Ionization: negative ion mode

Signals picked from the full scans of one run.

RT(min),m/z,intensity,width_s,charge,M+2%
15.80,1042.557,2.3e1,5,-,-
15.80,720.568,2.2e1,4,-,-
15.80,927.634,1.6e1,5,-,-
15.81,293.177,6.1e1,5,-,-
15.81,374.130,6.0e1,5,-,-
15.81,918.658,3.7e1,4,-,-
15.81,1002.572,3.5e1,3,-,-
15.81,134.862,3.0e1,4,-,-
15.81,1032.561,3.0e1,8,-,-
15.81,174.828,2.9e1,4,-,-
15.81,321.221,2.8e1,4,-,-
15.81,376.125,2.2e1,4,-,-
15.81,243.791,1.7e1,3,-,-
15.82,701.511,6.3e1,4,-,-
15.82,832.628,6.3e1,27,-,-
15.82,699.505,5.4e1,17,1,-
15.82,357.163,4.4e1,6,-,-
15.82,698.494,3.9e1,11,-,-
15.82,416.072,3.7e1,3,-,-
15.82,925.238,2.7e1,8,-,-
15.82,1040.587,2.0e1,4,-,-
15.83,451.334,7.5e1,16,-,-
15.83,697.504,7.0e1,20,-,-
15.83,957.579,6.7e1,6,-,-
15.83,418.073,4.5e1,3,-,-
15.83,132.867,3.8e1,6,-,-
15.83,425.268,2.1e1,4,-,-
15.83,529.446,2.1e1,5,-,-
15.83,1038.566,1.5e1,4,-,-
15.84,943.679,4.5e1,8,-,-
15.84,356.164,3.3e1,5,-,-
15.84,871.657,2.3e1,4,-,-
15.84,913.664,2.1e1,7,-,-
15.84,1857.260,1.8e1,7,-,-
15.85,955.583,6.9e1,6,-,-
15.85,929.661,6.6e1,16,1,-
15.85,889.662,4.7e1,8,-,-
15.85,1000.573,3.5e1,7,-,-
15.85,687.496,2.8e1,5,-,-
15.85,606.192,2.2e1,5,-,-
